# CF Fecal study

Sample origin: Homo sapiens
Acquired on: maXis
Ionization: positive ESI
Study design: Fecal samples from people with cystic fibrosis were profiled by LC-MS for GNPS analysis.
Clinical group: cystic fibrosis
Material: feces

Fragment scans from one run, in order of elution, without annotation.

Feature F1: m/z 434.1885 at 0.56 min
BEGIN PEAKS
> 99.059 ... 4
> 127.085 ... 6
> 141.100 ... 5
> 169.096 ... 18
> 173.076 ... 6
> 201.071 ... 9
> 240.169 ... 5
> 300.113 ... 4
> 306.137 ... 7
> 337.167 ... 4
> 337.273 ... 6
> 399.184 ... 5
> 416.173 ... 4
> 434.190 ... 100
END PEAKS

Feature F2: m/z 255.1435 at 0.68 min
BEGIN PEAKS
> 125.068 ... 24
> 133.089 ... 13
> 148.111 ... 27
> 167.117 ... 19
> 168.115 ... 15
> 175.121 ... 21
> 194.128 ... 11
> 195.112 ... 85
> 196.117 ... 13
> 212.139 ... 9
> 219.111 ... 8
> 238.118 ... 100
> 239.122 ... 14
> 255.147 ... 10
END PEAKS

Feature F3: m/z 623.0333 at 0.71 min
BEGIN PEAKS
> 143.070 ... 89
> 203.091 ... 100
> 204.100 ... 28
> 289.944 ... 44
> 290.925 ... 27
> 331.957 ... 75
> 393.972 ... 40
> 415.972 ... 71
> 416.970 ... 32
> 455.985 ... 34
> 457.981 ... 40
> 475.990 ... 43
> 477.986 ... 31
> 623.037 ... 91
END PEAKS

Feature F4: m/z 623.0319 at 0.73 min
BEGIN PEAKS
> 125.987 ... 26
> 143.070 ... 31
> 203.089 ... 41
> 221.101 ... 28
> 331.953 ... 36
> 393.975 ... 51
> 395.966 ... 63
> 413.981 ... 47
> 415.975 ... 36
> 455.989 ... 38
> 477.994 ... 35
> 540.005 ... 66
> 558.026 ... 25
> 623.029 ... 100
END PEAKS

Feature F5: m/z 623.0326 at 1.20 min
BEGIN PEAKS
> 221.102 ... 51
> 243.943 ... 71
> 289.942 ... 65
> 291.936 ... 60
> 309.950 ... 58
> 331.951 ... 56
> 352.943 ... 49
> 393.966 ... 76
> 413.977 ... 51
> 415.973 ... 51
> 477.988 ... 70
> 540.007 ... 100
> 558.023 ... 67
> 623.027 ... 95
END PEAKS

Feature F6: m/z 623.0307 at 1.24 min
BEGIN PEAKS
> 185.080 ... 20
> 203.090 ... 21
> 221.099 ... 20
> 309.954 ... 23
> 331.954 ... 25
> 351.960 ... 17
> 373.958 ... 28
> 393.968 ... 32
> 413.980 ... 27
> 475.993 ... 20
> 477.989 ... 17
> 540.004 ... 87
> 558.018 ... 26
> 623.033 ... 100
END PEAKS

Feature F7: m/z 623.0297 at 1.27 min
BEGIN PEAKS
> 143.068 ... 48
> 185.076 ... 41
> 269.941 ... 33
> 269.998 ... 19
> 289.944 ... 31
> 351.964 ... 20
> 393.967 ... 57
> 415.963 ... 21
> 455.984 ... 35
> 457.978 ... 19
> 476.985 ... 32
> 477.985 ... 25
> 540.005 ... 72
> 623.032 ... 100
END PEAKS

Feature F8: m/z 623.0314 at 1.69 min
BEGIN PEAKS
> 185.079 ... 35
> 204.978 ... 36
> 208.966 ... 43
> 289.942 ... 31
> 291.939 ... 37
> 311.951 ... 33
> 331.955 ... 30
> 351.959 ... 29
> 393.971 ... 36
> 415.977 ... 37
> 455.986 ... 59
> 540.006 ... 100
> 558.018 ... 35
> 623.030 ... 100
END PEAKS

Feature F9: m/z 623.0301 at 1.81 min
BEGIN PEAKS
> 125.994 ... 23
> 143.069 ... 23
> 285.960 ... 20
> 331.947 ... 38
> 351.963 ... 22
> 393.967 ... 34
> 413.973 ... 23
> 415.974 ... 31
> 455.987 ... 25
> 475.994 ... 38
> 476.991 ... 19
> 540.005 ... 65
> 558.014 ... 31
> 623.031 ... 100
END PEAKS

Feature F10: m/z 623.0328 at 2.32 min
BEGIN PEAKS
> 243.941 ... 28
> 245.940 ... 38
> 285.955 ... 46
> 331.948 ... 65
> 393.975 ... 52
> 413.982 ... 56
> 455.984 ... 27
> 457.976 ... 59
> 475.991 ... 39
> 477.988 ... 98
> 494.000 ... 29
> 540.006 ... 64
> 558.017 ... 62
> 623.029 ... 100
END PEAKS

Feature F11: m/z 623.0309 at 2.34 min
BEGIN PEAKS
> 269.936 ... 32
> 289.942 ... 26
> 311.939 ... 28
> 331.952 ... 30
> 337.202 ... 43
> 353.959 ... 28
> 415.964 ... 32
> 455.985 ... 43
> 457.980 ... 25
> 475.993 ... 30
> 477.985 ... 26
> 540.003 ... 68
> 558.017 ... 40
> 623.033 ... 100
END PEAKS

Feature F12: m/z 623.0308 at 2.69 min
BEGIN PEAKS
> 248.982 ... 62
> 287.950 ... 26
> 289.938 ... 26
> 331.963 ... 48
> 334.947 ... 40
> 351.956 ... 31
> 393.969 ... 37
> 394.967 ... 33
> 413.979 ... 49
> 455.989 ... 67
> 475.986 ... 45
> 477.987 ... 31
> 540.006 ... 89
> 623.032 ... 100
END PEAKS

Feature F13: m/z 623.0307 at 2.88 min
BEGIN PEAKS
> 204.091 ... 26
> 221.099 ... 23
> 269.936 ... 26
> 331.951 ... 53
> 351.969 ... 31
> 352.937 ... 23
> 393.966 ... 58
> 394.977 ... 23
> 413.970 ... 32
> 455.999 ... 33
> 475.984 ... 31
> 540.005 ... 48
> 558.013 ... 28
> 623.031 ... 100
END PEAKS

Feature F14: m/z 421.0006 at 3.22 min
BEGIN PEAKS
> 116.068 ... 6
> 120.080 ... 8
> 129.099 ... 10
> 173.131 ... 10
> 219.136 ... 6
> 221.089 ... 8
> 240.978 ... 10
> 243.136 ... 9
> 246.131 ... 6
> 364.126 ... 6
> 419.003 ... 69
> 419.065 ... 8
> 419.165 ... 7
> 421.001 ... 100
END PEAKS

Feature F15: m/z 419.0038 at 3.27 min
BEGIN PEAKS
> 120.080 ... 9
> 129.101 ... 8
> 165.018 ... 9
> 177.100 ... 7
> 200.987 ... 11
> 202.986 ... 8
> 218.057 ... 8
> 221.018 ... 10
> 236.974 ... 8
> 238.984 ... 12
> 240.981 ... 9
> 416.220 ... 10
> 417.221 ... 11
> 419.005 ... 100
END PEAKS

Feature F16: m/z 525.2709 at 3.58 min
BEGIN PEAKS
> 110.071 ... 13
> 126.057 ... 8
> 136.087 ... 11
> 150.100 ... 8
> 181.106 ... 13
> 182.109 ... 9
> 197.091 ... 9
> 209.103 ... 12
> 220.107 ... 10
> 243.147 ... 8
> 402.203 ... 11
> 412.186 ... 12
> 508.284 ... 8
> 525.268 ... 100
END PEAKS

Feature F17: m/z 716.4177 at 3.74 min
BEGIN PEAKS
> 171.114 ... 8
> 173.090 ... 10
> 181.093 ... 8
> 183.149 ... 25
> 199.107 ... 23
> 215.136 ... 10
> 233.148 ... 9
> 294.180 ... 13
> 312.192 ... 25
> 365.211 ... 10
> 383.227 ... 8
> 387.223 ... 8
> 585.315 ... 8
> 716.418 ... 100
END PEAKS

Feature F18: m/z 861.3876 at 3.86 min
BEGIN PEAKS
> 120.081 ... 9
> 130.064 ... 19
> 132.078 ... 10
> 136.076 ... 19
> 159.092 ... 12
> 814.527 ... 14
> 822.153 ... 8
> 833.850 ... 10
> 837.154 ... 9
> 850.145 ... 14
> 853.879 ... 12
> 856.908 ... 12
> 858.478 ... 12
> 861.386 ... 100
END PEAKS

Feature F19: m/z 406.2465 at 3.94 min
BEGIN PEAKS
> 124.075 ... 15
> 133.085 ... 11
> 136.073 ... 7
> 137.056 ... 11
> 180.101 ... 95
> 181.106 ... 8
> 203.086 ... 7
> 221.136 ... 9
> 263.138 ... 6
> 303.170 ... 100
> 304.173 ... 14
> 305.185 ... 8
> 404.195 ... 6
> 404.246 ... 6
END PEAKS

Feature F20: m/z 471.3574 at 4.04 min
BEGIN PEAKS
> 133.084 ... 5
> 137.059 ... 4
> 155.097 ... 4
> 186.121 ... 5
> 195.115 ... 5
> 211.142 ... 5
> 214.119 ... 4
> 225.165 ... 4
> 229.155 ... 25
> 266.193 ... 4
> 368.256 ... 7
> 454.333 ... 5
> 468.302 ... 4
> 471.358 ... 100
END PEAKS

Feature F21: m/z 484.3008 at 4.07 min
BEGIN PEAKS
> 110.071 ... 25
> 133.084 ... 7
> 156.077 ... 21
> 157.077 ... 12
> 164.105 ... 5
> 177.108 ... 8
> 201.124 ... 9
> 212.105 ... 5
> 420.281 ... 6
> 424.286 ... 7
> 438.296 ... 7
> 439.300 ... 10
> 447.308 ... 5
> 484.301 ... 100
END PEAKS

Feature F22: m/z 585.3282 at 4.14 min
BEGIN PEAKS
> 129.101 ... 22
> 143.117 ... 100
> 159.077 ... 15
> 171.112 ... 79
> 172.071 ... 17
> 187.071 ... 16
> 199.183 ... 15
> 229.118 ... 59
> 284.197 ... 26
> 287.098 ... 15
> 300.155 ... 41
> 345.213 ... 30
> 416.246 ... 20
> 585.329 ... 22
END PEAKS

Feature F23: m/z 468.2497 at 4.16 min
BEGIN PEAKS
> 110.072 ... 23
> 120.081 ... 8
> 156.077 ... 8
> 229.148 ... 9
> 271.141 ... 17
> 271.210 ... 8
> 285.160 ... 32
> 286.161 ... 26
> 337.279 ... 8
> 343.165 ... 19
> 344.172 ... 80
> 345.170 ... 30
> 466.288 ... 14
> 468.247 ... 100
END PEAKS

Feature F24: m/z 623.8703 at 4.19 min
BEGIN PEAKS
> 133.086 ... 17
> 166.088 ... 7
> 177.113 ... 10
> 178.124 ... 7
> 221.134 ... 7
> 229.119 ... 6
> 331.952 ... 6
> 415.968 ... 6
> 540.010 ... 10
> 558.017 ... 6
> 621.389 ... 10
> 621.893 ... 8
> 622.029 ... 100
> 623.874 ... 8
END PEAKS

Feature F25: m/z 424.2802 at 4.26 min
BEGIN PEAKS
> 95.062 ... 4
> 110.071 ... 29
> 111.074 ... 3
> 120.087 ... 4
> 143.071 ... 4
> 156.074 ... 8
> 195.106 ... 2
> 205.191 ... 4
> 215.180 ... 3
> 277.108 ... 3
> 299.139 ... 3
> 378.275 ... 13
> 379.266 ... 4
> 424.281 ... 100
END PEAKS

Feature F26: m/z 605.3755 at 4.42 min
BEGIN PEAKS
> 133.084 ... 39
> 155.098 ... 14
> 156.076 ... 36
> 177.110 ... 41
> 199.124 ... 11
> 213.094 ... 16
> 221.137 ... 25
> 243.149 ... 15
> 254.139 ... 13
> 265.164 ... 17
> 567.348 ... 17
> 568.350 ... 11
> 585.364 ... 12
> 603.372 ... 100
END PEAKS

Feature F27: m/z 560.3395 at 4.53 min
BEGIN PEAKS
> 102.067 ... 30
> 124.080 ... 26
> 133.084 ... 75
> 146.092 ... 18
> 155.099 ... 27
> 168.105 ... 18
> 177.112 ... 100
> 188.103 ... 13
> 199.126 ... 36
> 221.137 ... 54
> 243.148 ... 17
> 254.141 ... 26
> 265.163 ... 16
> 309.188 ... 11
END PEAKS

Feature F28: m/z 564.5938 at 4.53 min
BEGIN PEAKS
> 102.067 ... 22
> 124.079 ... 17
> 133.085 ... 100
> 146.095 ... 15
> 155.100 ... 30
> 166.093 ... 17
> 168.106 ... 30
> 177.112 ... 92
> 190.118 ... 15
> 199.125 ... 43
> 221.138 ... 57
> 232.128 ... 12
> 243.151 ... 27
> 265.165 ... 33
END PEAKS

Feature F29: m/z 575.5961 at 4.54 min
BEGIN PEAKS
> 102.067 ... 26
> 124.080 ... 31
> 133.085 ... 68
> 146.093 ... 13
> 155.098 ... 36
> 177.111 ... 100
> 188.103 ... 15
> 199.127 ... 23
> 221.136 ... 48
> 243.151 ... 28
> 265.163 ... 17
> 270.838 ... 13
> 271.176 ... 13
> 309.186 ... 12
END PEAKS

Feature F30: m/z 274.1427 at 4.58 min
BEGIN PEAKS
> 105.070 ... 8
> 115.052 ... 24
> 123.042 ... 26
> 143.054 ... 6
> 147.043 ... 7
> 151.099 ... 8
> 152.108 ... 6
> 161.061 ... 16
> 189.054 ... 43
> 232.120 ... 6
> 253.138 ... 14
> 253.168 ... 12
> 274.144 ... 100
END PEAKS

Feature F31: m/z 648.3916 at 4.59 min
BEGIN PEAKS
> 102.067 ... 39
> 124.081 ... 29
> 133.085 ... 87
> 134.089 ... 26
> 146.093 ... 37
> 166.089 ... 17
> 168.106 ... 25
> 177.112 ... 100
> 199.125 ... 26
> 221.139 ... 77
> 243.151 ... 34
> 265.166 ... 21
> 309.187 ... 25
> 315.197 ... 18
END PEAKS

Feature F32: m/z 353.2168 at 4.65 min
BEGIN PEAKS
> 143.084 ... 52
> 145.100 ... 86
> 159.117 ... 100
> 173.127 ... 70
> 175.148 ... 67
> 180.102 ... 94
> 199.150 ... 65
> 201.161 ... 56
> 213.168 ... 71
> 241.195 ... 53
> 245.151 ... 79
> 303.168 ... 86
> 319.236 ... 62
> 337.251 ... 93
END PEAKS

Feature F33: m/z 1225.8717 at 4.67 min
BEGIN PEAKS
> 337.253 ... 7
> 355.266 ... 97
> 356.268 ... 50
> 357.270 ... 5
> 373.277 ... 100
> 374.278 ... 49
> 375.280 ... 5
> 391.285 ... 23
> 392.287 ... 7
> 799.573 ... 6
> 817.587 ... 78
> 818.590 ... 62
> 819.591 ... 19
END PEAKS

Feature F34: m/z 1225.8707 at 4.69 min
BEGIN PEAKS
> 355.264 ... 91
> 356.266 ... 22
> 373.275 ... 100
> 374.277 ... 25
> 391.284 ... 13
> 799.570 ... 5
> 817.584 ... 63
> 818.586 ... 33
> 819.590 ... 10
END PEAKS

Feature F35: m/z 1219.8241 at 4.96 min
BEGIN PEAKS
> 353.248 ... 39
> 354.251 ... 10
> 371.258 ... 26
> 372.261 ... 7
> 389.270 ... 68
> 390.273 ... 15
> 407.280 ... 100
> 408.282 ... 21
> 813.553 ... 54
> 814.555 ... 30
> 815.558 ... 8
END PEAKS

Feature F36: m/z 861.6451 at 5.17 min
BEGIN PEAKS
> 253.195 ... 10
> 281.226 ... 11
> 381.315 ... 50
> 382.319 ... 16
> 399.326 ... 100
> 400.329 ... 35
> 401.332 ... 10
> 417.335 ... 50
> 418.338 ... 17
> 435.347 ... 24
> 453.359 ... 75
> 454.360 ... 38
> 455.361 ... 10
> 861.646 ... 17
END PEAKS

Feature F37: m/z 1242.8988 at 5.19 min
BEGIN PEAKS
> 355.264 ... 40
> 356.267 ... 11
> 373.276 ... 100
> 374.278 ... 24
> 391.285 ... 13
> 426.323 ... 70
> 427.326 ... 17
> 431.277 ... 11
> 817.583 ... 28
> 818.588 ... 15
> 834.612 ... 71
> 835.616 ... 35
> 836.618 ... 11
> 839.564 ... 8
END PEAKS

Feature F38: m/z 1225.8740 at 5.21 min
BEGIN PEAKS
> 337.252 ... 8
> 355.267 ... 90
> 356.268 ... 76
> 357.269 ... 9
> 373.277 ... 97
> 373.910 ... 7
> 374.279 ... 82
> 375.280 ... 13
> 391.285 ... 26
> 799.572 ... 9
> 817.586 ... 100
> 818.589 ... 90
> 819.591 ... 52
> 820.591 ... 8
END PEAKS

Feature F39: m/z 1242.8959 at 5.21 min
BEGIN PEAKS
> 355.264 ... 44
> 356.266 ... 9
> 373.275 ... 100
> 374.278 ... 21
> 391.284 ... 13
> 426.322 ... 67
> 427.325 ... 18
> 431.277 ... 11
> 817.583 ... 22
> 818.586 ... 13
> 834.610 ... 80
> 835.613 ... 40
> 836.614 ... 8
> 839.563 ... 7
END PEAKS

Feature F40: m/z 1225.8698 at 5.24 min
BEGIN PEAKS
> 355.263 ... 61
> 356.265 ... 15
> 373.275 ... 100
> 374.277 ... 25
> 391.284 ... 6
> 817.583 ... 34
> 818.585 ... 19
> 819.585 ... 6
END PEAKS

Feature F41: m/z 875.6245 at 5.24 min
BEGIN PEAKS
> 355.263 ... 38
> 356.266 ... 10
> 373.274 ... 26
> 374.277 ... 7
> 395.294 ... 7
> 399.325 ... 12
> 413.305 ... 100
> 414.307 ... 27
> 431.315 ... 60
> 432.318 ... 19
> 449.326 ... 9
> 470.382 ... 9
> 857.608 ... 10
> 875.625 ... 28
END PEAKS

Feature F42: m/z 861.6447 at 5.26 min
BEGIN PEAKS
> 213.165 ... 8
> 355.262 ... 40
> 356.267 ... 12
> 373.273 ... 19
> 381.315 ... 57
> 382.317 ... 16
> 399.326 ... 100
> 400.329 ... 33
> 417.336 ... 77
> 418.338 ... 22
> 435.348 ... 23
> 453.356 ... 13
> 843.628 ... 9
> 861.642 ... 38
END PEAKS

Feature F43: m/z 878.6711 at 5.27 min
BEGIN PEAKS
> 355.261 ... 28
> 373.273 ... 13
> 381.315 ... 60
> 382.319 ... 16
> 399.326 ... 75
> 400.328 ... 27
> 413.304 ... 18
> 417.336 ... 61
> 418.341 ... 17
> 470.383 ... 100
> 471.387 ... 36
> 475.338 ... 18
> 861.642 ... 26
> 862.643 ... 14
END PEAKS

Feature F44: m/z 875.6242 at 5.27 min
BEGIN PEAKS
> 355.262 ... 25
> 363.304 ... 9
> 373.273 ... 13
> 381.315 ... 71
> 382.317 ... 14
> 399.325 ... 100
> 400.329 ... 18
> 413.305 ... 19
> 417.336 ... 65
> 418.340 ... 14
> 431.315 ... 13
> 470.383 ... 97
> 471.386 ... 21
> 861.641 ... 27
END PEAKS

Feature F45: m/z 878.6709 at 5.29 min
BEGIN PEAKS
> 355.264 ... 25
> 363.305 ... 10
> 373.272 ... 12
> 381.314 ... 62
> 382.319 ... 22
> 399.325 ... 52
> 400.331 ... 20
> 417.336 ... 54
> 418.338 ... 17
> 470.383 ... 100
> 471.388 ... 25
> 475.340 ... 26
> 861.645 ... 32
> 862.648 ... 17
END PEAKS

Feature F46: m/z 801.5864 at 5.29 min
BEGIN PEAKS
> 227.140 ... 4
> 245.155 ... 6
> 319.242 ... 4
> 337.251 ... 5
> 352.258 ... 4
> 355.263 ... 100
> 356.266 ... 23
> 373.273 ... 68
> 374.276 ... 20
> 391.283 ... 13
END PEAKS

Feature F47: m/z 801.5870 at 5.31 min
BEGIN PEAKS
> 181.122 ... 5
> 213.164 ... 6
> 227.178 ... 4
> 245.151 ... 4
> 262.186 ... 4
> 337.251 ... 9
> 355.263 ... 100
> 356.265 ... 28
> 357.269 ... 6
> 373.274 ... 72
> 374.278 ... 20
> 375.274 ... 6
> 391.283 ... 18
> 392.290 ... 6
END PEAKS

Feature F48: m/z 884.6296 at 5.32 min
BEGIN PEAKS
> 343.261 ... 8
> 344.267 ... 10
> 355.263 ... 6
> 357.279 ... 7
> 431.275 ... 28
> 432.278 ... 12
> 453.352 ... 6
> 454.361 ... 6
> 475.340 ... 100
> 476.341 ... 32
> 477.344 ... 8
> 478.351 ... 10
> 495.252 ... 6
> 884.630 ... 9
END PEAKS

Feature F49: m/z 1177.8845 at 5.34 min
BEGIN PEAKS
> 339.268 ... 5
> 357.280 ... 100
> 358.282 ... 24
> 375.289 ... 16
> 376.293 ... 4
> 749.569 ... 5
> 750.574 ... 4
> 767.579 ... 6
> 785.591 ... 10
END PEAKS

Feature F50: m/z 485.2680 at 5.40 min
BEGIN PEAKS
> 162.113 ... 100
> 163.115 ... 8
> 213.164 ... 5
> 215.179 ... 4
> 253.195 ... 5
> 324.165 ... 5
> 367.301 ... 7
> 413.306 ... 39
> 414.309 ... 11
> 415.310 ... 4
> 426.195 ... 10
> 431.315 ... 38
> 432.316 ... 7
> 485.268 ... 22
END PEAKS

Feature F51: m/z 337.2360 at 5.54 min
BEGIN PEAKS
> 308.300 ... 9
> 321.255 ... 8
> 335.220 ... 13
> 337.234 ... 100
END PEAKS

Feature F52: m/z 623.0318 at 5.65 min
BEGIN PEAKS
> 133.088 ... 40
> 269.941 ... 42
> 277.092 ... 61
> 292.682 ... 66
> 351.961 ... 49
> 393.965 ... 78
> 413.977 ... 74
> 415.980 ... 69
> 457.978 ... 82
> 477.990 ... 100
> 539.997 ... 99
> 558.012 ... 60
> 621.301 ... 56
> 623.028 ... 100
END PEAKS

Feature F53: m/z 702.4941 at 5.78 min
BEGIN PEAKS
> 123.114 ... 4
> 135.082 ... 4
> 240.271 ... 6
> 252.268 ... 7
> 270.280 ... 54
> 271.280 ... 17
> 288.289 ... 100
> 289.292 ... 17
> 702.494 ... 7
END PEAKS

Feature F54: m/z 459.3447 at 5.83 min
BEGIN PEAKS
> 199.147 ... 5
> 242.201 ... 5
> 385.338 ... 7
> 403.351 ... 3
> 444.324 ... 7
> 457.324 ... 4
> 459.344 ... 100
END PEAKS

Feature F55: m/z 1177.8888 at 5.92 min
BEGIN PEAKS
> 339.268 ... 26
> 357.280 ... 100
> 357.908 ... 20
> 358.284 ... 68
> 359.285 ... 21
> 375.290 ... 57
> 376.293 ... 12
> 393.300 ... 14
> 749.571 ... 14
> 750.573 ... 8
> 767.581 ... 12
> 785.595 ... 65
> 786.598 ... 62
> 787.600 ... 41
END PEAKS

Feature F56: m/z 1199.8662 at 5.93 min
BEGIN PEAKS
> 357.278 ... 6
> 415.282 ... 100
> 416.285 ... 22
> 433.292 ... 18
> 434.296 ... 4
> 807.573 ... 33
> 808.576 ... 17
END PEAKS

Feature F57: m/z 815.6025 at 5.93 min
BEGIN PEAKS
> 261.183 ... 7
> 319.241 ... 6
> 337.252 ... 12
> 355.258 ... 5
> 357.278 ... 14
> 369.279 ... 100
> 370.280 ... 32
> 387.289 ... 85
> 388.292 ... 23
> 405.300 ... 27
> 406.300 ... 9
> 423.309 ... 17
> 425.263 ... 11
> 815.601 ... 5
END PEAKS

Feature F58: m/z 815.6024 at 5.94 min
BEGIN PEAKS
> 319.241 ... 10
> 337.251 ... 10
> 357.279 ... 25
> 358.281 ... 8
> 369.278 ... 100
> 370.281 ... 23
> 387.288 ... 76
> 388.293 ... 17
> 389.296 ... 8
> 405.298 ... 22
> 406.302 ... 10
> 425.262 ... 35
> 426.263 ... 8
> 815.602 ... 8
END PEAKS

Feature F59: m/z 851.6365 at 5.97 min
BEGIN PEAKS
> 357.279 ... 6
> 365.319 ... 4
> 383.330 ... 6
> 384.335 ... 4
> 401.339 ... 12
> 402.342 ... 6
> 415.277 ... 13
> 416.281 ... 5
> 418.306 ... 8
> 457.328 ... 4
> 459.343 ... 100
> 460.347 ... 34
> 461.353 ... 8
> 851.627 ... 5
END PEAKS

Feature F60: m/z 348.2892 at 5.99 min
BEGIN PEAKS
> 290.173 ... 5
> 348.288 ... 100
END PEAKS

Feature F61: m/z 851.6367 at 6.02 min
BEGIN PEAKS
> 357.278 ... 7
> 383.327 ... 6
> 384.331 ... 7
> 415.280 ... 19
> 416.288 ... 16
> 418.317 ... 6
> 455.390 ... 6
> 457.327 ... 8
> 458.327 ... 5
> 459.346 ... 100
> 460.349 ... 29
> 461.344 ... 8
> 462.255 ... 7
> 851.643 ... 7
END PEAKS

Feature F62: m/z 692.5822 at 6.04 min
BEGIN PEAKS
> 252.269 ... 5
> 264.267 ... 6
> 282.279 ... 100
> 283.282 ... 20
> 298.274 ... 4
> 300.290 ... 83
> 301.294 ... 25
END PEAKS

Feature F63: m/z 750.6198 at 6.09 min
BEGIN PEAKS
> 252.268 ... 5
> 264.267 ... 5
> 282.279 ... 100
> 283.281 ... 23
> 300.290 ... 81
> 301.292 ... 18
END PEAKS

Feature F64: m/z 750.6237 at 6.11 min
BEGIN PEAKS
> 252.268 ... 7
> 282.279 ... 100
> 283.282 ... 18
> 300.290 ... 78
> 301.293 ... 18
> 750.622 ... 5
END PEAKS

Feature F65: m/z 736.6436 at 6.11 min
BEGIN PEAKS
> 252.266 ... 8
> 282.279 ... 100
> 283.281 ... 20
> 300.290 ... 75
> 301.293 ... 18
END PEAKS

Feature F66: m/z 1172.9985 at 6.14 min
BEGIN PEAKS
> 282.279 ... 100
> 283.282 ... 19
> 300.289 ... 99
> 301.291 ... 21
> 302.296 ... 4
> 720.608 ... 4
> 736.643 ... 51
> 737.648 ... 21
> 738.650 ... 8
> 750.617 ... 5
END PEAKS

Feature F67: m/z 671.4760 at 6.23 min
BEGIN PEAKS
> 146.093 ... 7
> 259.122 ... 8
> 337.204 ... 16
> 338.207 ... 5
> 339.249 ... 8
> 351.337 ... 7
> 355.216 ... 16
> 373.226 ... 100
> 374.230 ... 28
> 391.233 ... 34
> 392.236 ... 11
> 669.488 ... 7
> 671.477 ... 88
END PEAKS

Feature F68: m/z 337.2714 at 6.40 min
BEGIN PEAKS
> 109.044 ... 11
> 300.264 ... 19
> 335.255 ... 12
> 337.275 ... 100
END PEAKS

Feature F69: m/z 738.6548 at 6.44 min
BEGIN PEAKS
> 284.295 ... 44
> 285.297 ... 8
> 302.305 ... 100
> 303.308 ... 21
END PEAKS

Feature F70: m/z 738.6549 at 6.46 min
BEGIN PEAKS
> 266.287 ... 4
> 284.295 ... 25
> 285.298 ... 7
> 300.288 ... 4
> 302.305 ... 100
> 303.308 ... 26
END PEAKS

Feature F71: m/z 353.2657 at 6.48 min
BEGIN PEAKS
> 95.085 ... 8
> 119.086 ... 7
> 351.247 ... 16
> 351.331 ... 9
> 353.266 ... 100
END PEAKS

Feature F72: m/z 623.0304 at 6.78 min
BEGIN PEAKS
> 393.972 ... 41
> 415.968 ... 31
> 425.288 ... 40
> 455.987 ... 31
> 477.987 ... 39
> 540.006 ... 61
> 623.030 ... 100
END PEAKS

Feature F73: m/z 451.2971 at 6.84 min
BEGIN PEAKS
> 121.102 ... 8
> 137.131 ... 6
> 155.009 ... 6
> 162.021 ... 20
> 179.048 ... 51
> 216.061 ... 8
> 217.199 ... 5
> 275.248 ... 5
> 282.278 ... 17
> 313.274 ... 100
> 314.281 ... 17
> 393.235 ... 11
> 413.227 ... 7
> 436.283 ... 17
END PEAKS

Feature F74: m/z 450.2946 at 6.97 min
BEGIN PEAKS
> 142.027 ... 11
> 173.026 ... 12
> 211.046 ... 10
> 213.016 ... 9
> 216.065 ... 10
> 278.280 ... 12
> 279.287 ... 11
> 296.296 ... 12
> 297.298 ... 10
> 366.263 ... 9
> 394.205 ... 10
> 432.285 ... 13
> 448.199 ... 9
> 450.296 ... 100
END PEAKS

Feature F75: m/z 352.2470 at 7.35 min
BEGIN PEAKS
> 351.186 ... 5
> 351.250 ... 58
> 351.305 ... 5
> 352.246 ... 100
END PEAKS

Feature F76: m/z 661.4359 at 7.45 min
BEGIN PEAKS
> 229.154 ... 82
> 230.158 ... 7
> 267.056 ... 9
> 269.059 ... 7
> 338.226 ... 5
> 344.255 ... 100
> 344.301 ... 4
> 345.258 ... 9
> 361.176 ... 10
> 363.178 ... 8
> 364.280 ... 5
> 366.255 ... 5
> 389.186 ... 6
> 661.437 ... 19
END PEAKS

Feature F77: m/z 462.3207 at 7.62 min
BEGIN PEAKS
> 105.066 ... 6
> 123.079 ... 14
> 151.074 ... 100
> 152.078 ... 15
> 161.094 ... 9
> 181.106 ... 9
> 191.105 ... 5
> 312.252 ... 6
> 324.252 ... 10
> 387.284 ... 8
> 444.308 ... 14
> 462.320 ... 24
END PEAKS

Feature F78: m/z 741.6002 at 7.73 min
BEGIN PEAKS
> 300.116 ... 4
> 319.225 ... 70
> 320.226 ... 10
> 321.239 ... 100
> 322.243 ... 18
> 341.199 ... 6
> 351.248 ... 5
> 367.268 ... 4
END PEAKS

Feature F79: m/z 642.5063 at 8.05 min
BEGIN PEAKS
> 317.208 ... 7
> 319.224 ... 76
> 320.228 ... 14
> 324.290 ... 17
> 346.272 ... 100
> 347.276 ... 16
> 348.278 ... 5
END PEAKS

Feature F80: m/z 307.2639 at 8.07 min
BEGIN PEAKS
> 95.085 ... 7
> 275.195 ... 6
> 277.220 ... 5
> 292.263 ... 25
> 304.298 ... 8
> 305.303 ... 100
END PEAKS

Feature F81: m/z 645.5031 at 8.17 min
BEGIN PEAKS
> 323.258 ... 6
> 345.235 ... 71
> 346.272 ... 100
> 347.218 ... 28
> 347.274 ... 47
> 348.228 ... 10
END PEAKS

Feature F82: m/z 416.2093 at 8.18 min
BEGIN PEAKS
> 137.059 ... 12
> 165.091 ... 19
> 344.256 ... 100
> 345.262 ... 16
> 346.266 ... 10
> 380.228 ... 8
> 399.289 ... 5
> 416.213 ... 16
END PEAKS

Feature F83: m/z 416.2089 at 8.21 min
BEGIN PEAKS
> 165.092 ... 8
> 344.255 ... 100
> 345.258 ... 21
> 346.266 ... 6
> 380.229 ... 17
> 381.246 ... 6
> 399.281 ... 9
> 416.208 ... 28
END PEAKS

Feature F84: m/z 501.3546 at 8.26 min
BEGIN PEAKS
> 499.321 ... 7
> 501.354 ... 100
END PEAKS

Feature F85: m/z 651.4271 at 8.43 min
BEGIN PEAKS
> 215.057 ... 7
> 273.075 ... 9
> 321.242 ... 6
> 351.159 ... 23
> 351.209 ... 7
> 353.177 ... 16
> 369.185 ... 9
> 370.191 ... 9
> 371.187 ... 100
> 372.192 ... 30
> 373.185 ... 10
> 389.200 ... 9
> 649.425 ... 8
> 651.427 ... 92
END PEAKS

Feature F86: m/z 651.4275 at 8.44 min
BEGIN PEAKS
> 185.012 ... 8
> 215.060 ... 8
> 321.241 ... 27
> 350.264 ... 12
> 351.154 ... 17
> 351.245 ... 14
> 353.177 ... 19
> 353.271 ... 11
> 354.186 ... 8
> 369.184 ... 18
> 371.187 ... 100
> 372.193 ... 18
> 373.192 ... 8
> 651.425 ... 50
END PEAKS

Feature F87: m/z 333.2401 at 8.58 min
BEGIN PEAKS
> 297.277 ... 7
> 333.239 ... 100
END PEAKS

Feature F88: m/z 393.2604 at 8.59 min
BEGIN PEAKS
> 195.118 ... 11
> 196.124 ... 4
> 391.217 ... 4
> 393.260 ... 100
END PEAKS

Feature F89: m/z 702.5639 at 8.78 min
BEGIN PEAKS
> 348.287 ... 100
> 349.290 ... 25
> 350.294 ... 4
> 377.266 ... 48
> 378.269 ... 13
END PEAKS

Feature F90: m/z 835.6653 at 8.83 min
BEGIN PEAKS
> 142.027 ... 100
> 143.028 ... 12
> 161.131 ... 14
> 164.007 ... 19
> 184.072 ... 23
> 185.079 ... 5
> 369.355 ... 15
> 371.362 ... 7
> 510.368 ... 20
> 511.373 ... 12
> 532.350 ... 17
END PEAKS

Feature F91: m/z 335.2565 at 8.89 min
BEGIN PEAKS
> 142.999 ... 2
> 179.142 ... 2
> 225.044 ... 2
> 281.096 ... 2
> 333.149 ... 7
> 333.234 ... 3
> 335.255 ... 100
END PEAKS
